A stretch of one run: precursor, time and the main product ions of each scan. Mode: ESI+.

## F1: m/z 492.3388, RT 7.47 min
81.0747; 43 | 131.0735; 100 | 147.1212; 39 | 165.0965; 53 | 201.1718; 25 | 205.1270; 32
490.3272; 39 | 492.3380; 28

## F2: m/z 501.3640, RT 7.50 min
87.0508; 2 | 117.0929; 1 | 131.0757; 2 | 467.3177; 4 | 467.8107; 3 | 498.3678; 2
499.3760; 16 | 501.3567; 100

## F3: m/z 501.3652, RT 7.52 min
109.1075; 3 | 131.0740; 4 | 154.0907; 4 | 159.1223; 3 | 175.1433; 4 | 208.1017; 7
467.3145; 3 | 499.3753; 25 | 501.3585; 100

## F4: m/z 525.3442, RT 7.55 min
184.0778; 100 | 331.1956; 9 | 341.3051; 15 | 373.2187; 11 | 389.2151; 12 | 447.2528; 14
481.3584; 16 | 482.3698; 13 | 496.3291; 19 | 505.3038; 20

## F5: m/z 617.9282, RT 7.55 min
87.0494; 15 | 89.0632; 15 | 99.0869; 15 | 103.0440; 11 | 117.0950; 56 | 131.0742; 100
132.0780; 13 | 133.0926; 14 | 157.1251; 13 | 175.1376; 49 | 186.1273; 14 | 189.1200; 20
230.1234; 16 | 233.1745; 27 | 321.2431; 74 | 322.2457; 26 | 429.2779; 11 | 477.9892; 11
540.0062; 13 | 584.3842; 84 | 584.8905; 61 | 591.3928; 13 | 615.3958; 11

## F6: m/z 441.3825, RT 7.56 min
93.0754; 24 | 95.0910; 59 | 107.0895; 52 | 109.1058; 56 | 111.0864; 25 | 119.0904; 57
121.1056; 39 | 123.1223; 29 | 133.1061; 57 | 135.1220; 58 | 137.1375; 24 | 145.1054; 17
147.1208; 46 | 149.1365; 47 | 159.1209; 39 | 161.1373; 77 | 163.1531; 81 | 165.0939; 22
165.1331; 16 | 173.1358; 24 | 175.1521; 41 | 177.1682; 29 | 187.1515; 19 | 189.1690; 49
191.1827; 20 | 201.1692; 36 | 203.1824; 100 | 215.1845; 48 | 217.1997; 18 | 219.1776; 17
221.1926; 31 | 229.1993; 60 | 247.2089; 29 | 269.2301; 20 | 423.3660; 41 | 424.3685; 19

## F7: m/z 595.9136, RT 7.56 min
99.0860; 14 | 103.0430; 34 | 117.0958; 70 | 118.1001; 12 | 131.0752; 100 | 133.0903; 19
157.1278; 17 | 175.1378; 38 | 205.1111; 12 | 233.1826; 36 | 313.2085; 16 | 337.2555; 24
462.2736; 21 | 477.2655; 14 | 478.2830; 14 | 487.3349; 13 | 535.3130; 12 | 562.3639; 50
562.8757; 58 | 563.3740; 18 | 563.8675; 13 | 569.3798; 15 | 593.3549; 25

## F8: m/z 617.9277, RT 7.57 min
87.0517; 22 | 89.0667; 16 | 103.0438; 50 | 115.0810; 19 | 117.0954; 92 | 131.0749; 100
157.1291; 37 | 175.1386; 90 | 176.1391; 16 | 186.1262; 17 | 233.1773; 50 | 313.2012; 25
321.2412; 47 | 331.2121; 27 | 405.2160; 15 | 429.2838; 15 | 477.9942; 28 | 540.0068; 35
558.0144; 18 | 579.3345; 18 | 584.3851; 28 | 584.8860; 45 | 591.3922; 40 | 591.9010; 18
614.4061; 19 | 615.3918; 28

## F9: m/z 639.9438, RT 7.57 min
87.0506; 31 | 103.0442; 16 | 115.0762; 19 | 117.0954; 100 | 131.0734; 35 | 133.0884; 19
157.1236; 27 | 165.0941; 18 | 175.1361; 66 | 186.1253; 18 | 233.1781; 45 | 253.1354; 17
291.2204; 21 | 313.1985; 18 | 333.1578; 36 | 369.2040; 16 | 389.2485; 29 | 391.1944; 37
507.2847; 29 | 565.3176; 22 | 606.3830; 17 | 606.9000; 28 | 613.4128; 33 | 613.9033; 26
623.3488; 19 | 635.9099; 17 | 636.4161; 61 | 636.9319; 26 | 637.4140; 22

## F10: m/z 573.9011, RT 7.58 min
79.0712; 14 | 87.0487; 15 | 99.0855; 26 | 103.0446; 38 | 108.0920; 12 | 115.0794; 15
117.0951; 40 | 131.0747; 100 | 157.1263; 15 | 175.1349; 26 | 176.1418; 15 | 233.1775; 15
429.2826; 13 | 433.2452; 16 | 540.3604; 94 | 540.8657; 19 | 547.3764; 15

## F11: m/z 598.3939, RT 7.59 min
87.0482; 11 | 103.0437; 16 | 115.0803; 17 | 117.0959; 100 | 131.0749; 35 | 135.1226; 11
157.1252; 24 | 175.1373; 59 | 186.1324; 10 | 187.1538; 9 | 233.1773; 32 | 291.2249; 18
313.2024; 12 | 331.2088; 15 | 343.1932; 9 | 361.1840; 20 | 389.2514; 11 | 419.2310; 23
429.2848; 12 | 457.3289; 20 | 462.2771; 11 | 477.2663; 12 | 535.3156; 27 | 545.3682; 9
562.3654; 19 | 562.4086; 10 | 562.8732; 12 | 563.3818; 9 | 569.3741; 18 | 593.3486; 15
594.3508; 13

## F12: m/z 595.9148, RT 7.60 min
87.0494; 31 | 103.0436; 33 | 108.0921; 15 | 115.0802; 19 | 117.0965; 100 | 118.0975; 10
131.0750; 13 | 147.0685; 14 | 157.1068; 16 | 165.0800; 9 | 175.1370; 77 | 176.1420; 11
186.1257; 11 | 233.1790; 35 | 234.1806; 10 | 255.1650; 13 | 291.2192; 10 | 303.1462; 13
313.1983; 13 | 331.2064; 12 | 343.1759; 12 | 361.1895; 16 | 389.2507; 19 | 419.2257; 37
429.2859; 24 | 457.3259; 15 | 462.2743; 19 | 477.2613; 18 | 535.3104; 29 | 562.3724; 19
562.8661; 15 | 569.3821; 16 | 569.8797; 18 | 592.3976; 13 | 592.9026; 11 | 593.3519; 26

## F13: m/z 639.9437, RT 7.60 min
87.0492; 27 | 99.0871; 29 | 103.0459; 18 | 115.0804; 19 | 117.0962; 100 | 131.0757; 35
157.1072; 20 | 157.1237; 24 | 158.0797; 21 | 175.1369; 86 | 176.1418; 16 | 189.1170; 26
207.1258; 20 | 233.1790; 67 | 275.1124; 23 | 313.2023; 19 | 333.1535; 37 | 389.2567; 44
391.1990; 41 | 429.2832; 23 | 449.2346; 29 | 507.3027; 18 | 565.3173; 32 | 606.4023; 17
613.4150; 35 | 613.9130; 21 | 623.3582; 20 | 624.3648; 21 | 636.4198; 79 | 636.9249; 42
637.4332; 18

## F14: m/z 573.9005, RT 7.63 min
81.0367; 17 | 87.0492; 37 | 99.0849; 35 | 103.0443; 49 | 108.0917; 22 | 115.0804; 21
117.0964; 100 | 131.0732; 13 | 157.1268; 30 | 161.0857; 12 | 175.1364; 74 | 176.1373; 14
186.1306; 14 | 233.1786; 28 | 276.0703; 11 | 313.2002; 11 | 317.1637; 11 | 375.2019; 29
389.2545; 13 | 429.2966; 9 | 433.2404; 29 | 447.2943; 14 | 487.3200; 11 | 491.2833; 37
547.3712; 26 | 547.8772; 18 | 549.3260; 28 | 550.3328; 15 | 570.3754; 12 | 572.3309; 11

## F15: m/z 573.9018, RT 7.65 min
81.0776; 9 | 87.0495; 19 | 99.0860; 32 | 103.0444; 44 | 108.0930; 27 | 115.0803; 26
117.0952; 100 | 137.1096; 19 | 157.1043; 14 | 157.1251; 23 | 161.0861; 27 | 175.1384; 85
233.1782; 35 | 255.1568; 17 | 313.1984; 12 | 331.2182; 16 | 371.2464; 12 | 375.2041; 17
389.2526; 16 | 415.2394; 9 | 433.2438; 27 | 487.3337; 14 | 491.2806; 39 | 492.2902; 14
545.3636; 15 | 547.3641; 37 | 547.8687; 20 | 549.3262; 30 | 550.3376; 10 | 570.3770; 11
570.8822; 10 | 571.3774; 10

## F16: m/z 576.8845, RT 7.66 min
81.0369; 17 | 81.0740; 12 | 87.0503; 28 | 99.0867; 11 | 103.0449; 59 | 108.0930; 17
115.0788; 20 | 117.0965; 100 | 157.1260; 23 | 161.0841; 21 | 175.1361; 77 | 233.1782; 20
313.2017; 12 | 317.1631; 13 | 331.2125; 18 | 371.2483; 19 | 375.2033; 42 | 389.2559; 24
390.2509; 13 | 433.2426; 45 | 447.2923; 12 | 463.2803; 11 | 489.2671; 14 | 491.2854; 33
492.2813; 14 | 492.3133; 12 | 547.3660; 39 | 547.8686; 36 | 549.3284; 28 | 575.3574; 21

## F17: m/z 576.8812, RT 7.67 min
81.0372; 35 | 99.0850; 52 | 103.0445; 20 | 115.0787; 22 | 117.0951; 89 | 131.0749; 21
157.1103; 38 | 161.0839; 31 | 175.1368; 61 | 299.1519; 18 | 313.1967; 27 | 331.2129; 27
375.2020; 100 | 389.2574; 32 | 433.2405; 77 | 434.2504; 32 | 447.2931; 31 | 491.2812; 24
492.2858; 19 | 547.3646; 39 | 547.8679; 31 | 549.3204; 51 | 550.3342; 22 | 574.3416; 21
574.3973; 19

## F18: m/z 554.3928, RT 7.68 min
87.0496; 42 | 114.0981; 29 | 115.0811; 31 | 117.0582; 30 | 117.0959; 100 | 131.0755; 56
157.1253; 35 | 175.1381; 66 | 233.1756; 45 | 313.1998; 44 | 331.1827; 36 | 389.2171; 26
429.2949; 27 | 487.3272; 27 | 505.3028; 28 | 506.3088; 28 | 518.8492; 26 | 525.3544; 81
525.8445; 43 | 551.3453; 31

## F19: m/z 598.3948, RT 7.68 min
103.0446; 29 | 117.0967; 100 | 131.0740; 84 | 171.1220; 20 | 175.1398; 30 | 233.1767; 18
303.1484; 19 | 319.2368; 18 | 462.2743; 39 | 596.3430; 19

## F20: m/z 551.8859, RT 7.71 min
87.0502; 32 | 99.0854; 18 | 115.0770; 17 | 117.0604; 22 | 117.0969; 100 | 133.0880; 17
157.1275; 19 | 175.1368; 84 | 233.1749; 18 | 313.1680; 23 | 313.2003; 31 | 331.1763; 21
331.2115; 32 | 389.2196; 52 | 447.2557; 52 | 487.2782; 17 | 504.2800; 18 | 505.3073; 25
525.3538; 86 | 525.8508; 61 | 526.3490; 19 | 548.8752; 17

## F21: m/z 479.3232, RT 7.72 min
95.0912; 20 | 109.1078; 30 | 123.1195; 21 | 133.0907; 69 | 165.0955; 45 | 283.1861; 25
327.1934; 100 | 328.2021; 31 | 395.2583; 49 | 396.2553; 21

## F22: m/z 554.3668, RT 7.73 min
87.0491; 21 | 117.0600; 51 | 117.0963; 79 | 157.1254; 27 | 175.1374; 51 | 186.1217; 20
233.1436; 16 | 233.1787; 16 | 255.1731; 19 | 273.1338; 23 | 273.1711; 17 | 313.1660; 29
331.1788; 46 | 332.2138; 24 | 371.2364; 21 | 389.2171; 59 | 429.2871; 28 | 447.2597; 67
505.2989; 59 | 506.2971; 21 | 525.3537; 100 | 525.8562; 60 | 526.3552; 38 | 551.3168; 18

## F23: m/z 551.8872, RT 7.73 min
87.0500; 32 | 101.1018; 22 | 117.0582; 48 | 117.0960; 100 | 157.1267; 20 | 175.1371; 61
176.1316; 23 | 233.1760; 26 | 251.1582; 21 | 313.1653; 21 | 331.1788; 25 | 331.2117; 37
389.2180; 72 | 447.2546; 43 | 448.2615; 23 | 505.3111; 26 | 525.3475; 97 | 525.8588; 52

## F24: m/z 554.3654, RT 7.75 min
117.0565; 35 | 117.0959; 62 | 131.0749; 36 | 133.0866; 27 | 139.1160; 21 | 175.1422; 22
313.1649; 28 | 313.2084; 23 | 331.1705; 25 | 331.2102; 25 | 371.2382; 32 | 389.2210; 62
390.2182; 23 | 447.2594; 100 | 447.3040; 35 | 448.2567; 28 | 505.3053; 59 | 506.3025; 23
525.3545; 39 | 525.8596; 45 | 526.3458; 22

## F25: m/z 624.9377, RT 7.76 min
87.0483; 3 | 99.0870; 2 | 103.0828; 2 | 108.0894; 3 | 115.0799; 3 | 117.0958; 13
131.0746; 13 | 157.1158; 3 | 175.1383; 7 | 189.1154; 2 | 233.1823; 3 | 419.2289; 2
455.9887; 2 | 477.9922; 3 | 535.3068; 2 | 540.0094; 10 | 558.0257; 2 | 591.3920; 11
591.8954; 5 | 592.3942; 3 | 621.4030; 2 | 622.0291; 100 | 623.0306; 16

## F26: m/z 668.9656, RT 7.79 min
87.0497; 18 | 99.0869; 19 | 103.0436; 22 | 108.0896; 19 | 115.0802; 17 | 117.0954; 93
131.0747; 9 | 133.0903; 14 | 157.1137; 16 | 157.1273; 24 | 158.0790; 16 | 175.1371; 62
176.1423; 9 | 207.1276; 12 | 233.1787; 43 | 234.1809; 17 | 235.1188; 21 | 255.1568; 10
291.2247; 9 | 311.1648; 9 | 313.2015; 9 | 348.2915; 100 | 349.2878; 11 | 371.2436; 10
389.2572; 11 | 391.1934; 13 | 447.3026; 10 | 449.2383; 27 | 507.2761; 12 | 565.3215; 10
623.3652; 15 | 642.4230; 9 | 642.9272; 9 | 665.4443; 34 | 665.9427; 20 | 666.4577; 10

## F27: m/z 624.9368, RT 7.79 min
59.0577; 5 | 81.0359; 3 | 81.0762; 2 | 87.0492; 11 | 99.0850; 6 | 103.0430; 5
117.0957; 30 | 118.0988; 3 | 131.0752; 10 | 157.1261; 5 | 175.1386; 19 | 205.1105; 2
233.1778; 12 | 234.1801; 4 | 291.2268; 4 | 313.1954; 3 | 349.2612; 3 | 361.1888; 4
419.2274; 6 | 447.3026; 4 | 477.2684; 5 | 477.9910; 4 | 487.3163; 2 | 535.3036; 4
540.0086; 9 | 545.3689; 3 | 558.0186; 4 | 591.3962; 3 | 593.3466; 3 | 598.3934; 3
598.9022; 3 | 621.4096; 3 | 622.0305; 100 | 623.0347; 21 | 623.3870; 3

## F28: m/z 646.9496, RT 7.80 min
59.0581; 16 | 81.0373; 11 | 87.0500; 15 | 99.0859; 15 | 103.0452; 24 | 115.0783; 15
117.0955; 100 | 131.0741; 15 | 133.0905; 9 | 157.1262; 18 | 175.1368; 84 | 176.1409; 10
186.1292; 12 | 191.0980; 12 | 233.1778; 51 | 289.1284; 11 | 321.2460; 12 | 326.3115; 12
347.1773; 11 | 348.2845; 10 | 371.2497; 13 | 389.2538; 15 | 405.2144; 36 | 447.2924; 11
463.2563; 21 | 487.3323; 10 | 521.3000; 18 | 522.2960; 10 | 545.3728; 10 | 579.3473; 21
580.3367; 9 | 620.4174; 17 | 620.9139; 13 | 637.3776; 21 | 643.4282; 20 | 643.9382; 12

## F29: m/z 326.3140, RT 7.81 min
62.0670; 15 | 67.0615; 4 | 69.0764; 23 | 79.0602; 11 | 81.0756; 21 | 83.0912; 30
93.0751; 29 | 95.0912; 44 | 96.0929; 6 | 97.0689; 7 | 97.1063; 14 | 98.0643; 10
99.0489; 5 | 105.0488; 4 | 107.0912; 29 | 109.1055; 23 | 111.0865; 8 | 111.1205; 4
121.1060; 37 | 122.1087; 7 | 123.1215; 8 | 125.0998; 4 | 135.1218; 41 | 137.1374; 8
149.1366; 12 | 165.1682; 6 | 247.2438; 12 | 265.2538; 11 | 308.2979; 100 | 309.2829; 72
310.2856; 13

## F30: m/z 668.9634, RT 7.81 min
79.0621; 9 | 87.0489; 22 | 99.0860; 24 | 103.0458; 15 | 115.0784; 9 | 117.0960; 43
118.1016; 9 | 131.0753; 15 | 133.0961; 10 | 137.1128; 16 | 157.1227; 20 | 158.0801; 14
175.1373; 46 | 176.1405; 9 | 186.1297; 12 | 207.1237; 13 | 233.1768; 22 | 291.2188; 9
313.2012; 11 | 315.1432; 10 | 331.2130; 16 | 333.1501; 19 | 348.2909; 100 | 371.2421; 8
391.1919; 17 | 447.2951; 10 | 449.2353; 15 | 450.2413; 11 | 507.2802; 23 | 565.3283; 25
623.3627; 29 | 642.4195; 11 | 665.4453; 41 | 665.9421; 30 | 666.4570; 9

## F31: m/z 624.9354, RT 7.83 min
87.0499; 8 | 99.0856; 11 | 103.0439; 23 | 108.0911; 8 | 115.0795; 10 | 117.0955; 48
119.0753; 5 | 137.1118; 4 | 147.0678; 5 | 157.1247; 11 | 175.1365; 23 | 186.1286; 4
205.1134; 7 | 233.1787; 15 | 255.1582; 5 | 291.2198; 4 | 313.2021; 10 | 331.2099; 8
361.1849; 9 | 371.2423; 5 | 389.2515; 10 | 419.2273; 14 | 447.2921; 4 | 477.2651; 12
477.9915; 5 | 505.3396; 4 | 535.3101; 10 | 536.3196; 5 | 540.0125; 9 | 558.0174; 5
593.3526; 12 | 598.4004; 7 | 598.8984; 4 | 621.4137; 8 | 622.0286; 100 | 623.0305; 14

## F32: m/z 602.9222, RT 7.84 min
87.0508; 26 | 99.0851; 15 | 103.0435; 33 | 108.0894; 20 | 115.0806; 23 | 117.0964; 100
137.1084; 11 | 157.1257; 22 | 161.0849; 14 | 165.0933; 11 | 175.1362; 68 | 186.1297; 13
219.1272; 10 | 233.1818; 30 | 291.2178; 8 | 299.1497; 10 | 313.2016; 24 | 317.1595; 8
349.2589; 8 | 371.2483; 13 | 375.2005; 34 | 389.2545; 26 | 415.2329; 8 | 433.2417; 28
447.2925; 13 | 487.3268; 11 | 491.2859; 36 | 492.2895; 8 | 549.3223; 19 | 550.3265; 11
576.3871; 18 | 576.8894; 9 | 601.3618; 10

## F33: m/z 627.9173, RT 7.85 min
81.0369; 19 | 87.0501; 29 | 99.0860; 24 | 103.0430; 21 | 108.0920; 12 | 115.0806; 23
117.0951; 100 | 147.0686; 12 | 157.1064; 15 | 157.1285; 15 | 175.1364; 77 | 205.1083; 16
233.1797; 21 | 255.1605; 20 | 303.1471; 14 | 313.2044; 31 | 331.2094; 19 | 343.1771; 13
361.1849; 44 | 371.2434; 25 | 389.2154; 12 | 389.2540; 38 | 419.2254; 46 | 447.2973; 30
477.2693; 46 | 535.3135; 47 | 536.3119; 12 | 591.3975; 13 | 593.3521; 52 | 594.3510; 13
598.3975; 14 | 598.8965; 25 | 599.3961; 13

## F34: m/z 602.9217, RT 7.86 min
81.0367; 9 | 87.0493; 23 | 99.0848; 25 | 103.0451; 56 | 108.0906; 23 | 115.0793; 21
117.0961; 100 | 137.1102; 10 | 157.1089; 17 | 157.1259; 28 | 161.0861; 22 | 165.0939; 9
175.1372; 74 | 186.1268; 16 | 214.0537; 9 | 233.1790; 36 | 255.1604; 12 | 313.2027; 18
317.1572; 16 | 331.2127; 16 | 357.1967; 9 | 371.2411; 9 | 375.2001; 33 | 389.2550; 18
433.2428; 31 | 434.2408; 9 | 447.2916; 12 | 491.2863; 33 | 492.2946; 8 | 505.3336; 10
549.3210; 32 | 563.3776; 10 | 576.3870; 29 | 576.8896; 24 | 599.4114; 12

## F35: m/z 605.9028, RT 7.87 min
59.0557; 12 | 87.0478; 20 | 99.0846; 24 | 103.0436; 50 | 103.0782; 16 | 108.0911; 13
115.0796; 18 | 117.0958; 100 | 118.1005; 15 | 157.1065; 22 | 157.1259; 26 | 165.0941; 33
175.1377; 40 | 176.1429; 16 | 179.1086; 13 | 197.1176; 16 | 233.1786; 22 | 299.1531; 14
313.2001; 26 | 317.1610; 17 | 331.2160; 16 | 375.2029; 59 | 389.2516; 32 | 433.2418; 56
473.2708; 15 | 491.2909; 44 | 492.2854; 13 | 549.3239; 37 | 550.3294; 29 | 563.3769; 14
576.3873; 33 | 576.8912; 27 | 603.4018; 26

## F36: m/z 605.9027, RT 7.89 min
87.0500; 24 | 99.0849; 20 | 103.0444; 60 | 115.0815; 19 | 117.0959; 100 | 147.1218; 16
157.1257; 52 | 165.0936; 26 | 175.1373; 47 | 186.1264; 18 | 233.1775; 37 | 255.1618; 33
313.2034; 34 | 317.1648; 17 | 331.2050; 18 | 375.1997; 47 | 389.2519; 27 | 433.2416; 85
434.2468; 15 | 447.2926; 34 | 491.2863; 51 | 505.3290; 16 | 521.3326; 17 | 549.3282; 44
550.3263; 27 | 563.3702; 16 | 576.3846; 29 | 576.8790; 20 | 603.4028; 33

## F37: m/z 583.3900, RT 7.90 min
99.0861; 57 | 108.0912; 27 | 115.0791; 28 | 117.0583; 57 | 117.0955; 100 | 131.0759; 23
145.0903; 18 | 157.1063; 39 | 163.1156; 19 | 174.0605; 28 | 175.1376; 52 | 186.1259; 27
192.0709; 17 | 233.1763; 43 | 234.1756; 20 | 255.1614; 17 | 313.2019; 26 | 331.1808; 35
331.2138; 22 | 371.2950; 21 | 389.2212; 24 | 389.2534; 42 | 447.2613; 38 | 447.2986; 36
505.3024; 58 | 528.0152; 20 | 545.3376; 17 | 554.3835; 38 | 554.8798; 53 | 555.3936; 26
563.3429; 27 | 564.3431; 19

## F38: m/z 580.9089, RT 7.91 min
108.0896; 30 | 115.0789; 17 | 117.0570; 22 | 117.0956; 100 | 146.0639; 38 | 157.1244; 28
175.1373; 55 | 192.0696; 20 | 233.1798; 52 | 291.2251; 19 | 313.2011; 16 | 331.1794; 19
331.2166; 17 | 371.2275; 16 | 389.2199; 30 | 447.2495; 27 | 447.2916; 16 | 448.2637; 21
487.3341; 20 | 505.2977; 26 | 554.3727; 43 | 554.8812; 22 | 555.3334; 15 | 563.3346; 15
577.8984; 16 | 579.3870; 17

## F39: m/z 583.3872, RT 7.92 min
59.0573; 17 | 81.0354; 33 | 99.0868; 31 | 115.0815; 15 | 117.0608; 54 | 117.0951; 74
118.0999; 18 | 131.0732; 19 | 146.0651; 19 | 157.1088; 35 | 157.1268; 41 | 174.0595; 16
175.1345; 94 | 186.1297; 37 | 233.1773; 22 | 255.1584; 19 | 291.1871; 15 | 313.2023; 22
331.2115; 33 | 371.2360; 20 | 389.2169; 59 | 389.2555; 47 | 390.2174; 18 | 390.2785; 15
429.2510; 16 | 429.2812; 17 | 447.2617; 91 | 448.2621; 23 | 477.3050; 17 | 505.2995; 48
545.3699; 20 | 554.3741; 100 | 554.8768; 42 | 563.3461; 27

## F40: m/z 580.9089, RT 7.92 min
87.0520; 15 | 99.0849; 13 | 108.0920; 16 | 115.0821; 16 | 117.0591; 52 | 117.0955; 100
131.0758; 16 | 157.1063; 22 | 157.1270; 26 | 166.1305; 14 | 175.0994; 34 | 175.1365; 89
186.1246; 19 | 233.1804; 72 | 255.1592; 17 | 313.2026; 28 | 331.1765; 20 | 331.2108; 21
371.2457; 33 | 389.2133; 61 | 389.2529; 16 | 390.2286; 20 | 447.2639; 55 | 505.3049; 48
506.3063; 28 | 545.3719; 15 | 554.3732; 50 | 554.8740; 30 | 555.3755; 15 | 563.3463; 24
577.3889; 15 | 577.8868; 23

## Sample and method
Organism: Mus musculus
MS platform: impact
Sample: health: Chagas disease (infected); extract: 50% methanol; material: feces; method: LC-MS C18 positive ESI, maXis Impact; infection phase: post; latitude and longitude as deposited: 32.84 N, 117.26 W; time: day 17 post-infection; treatment: Trypanosoma cruzi infection (CL+Luc)
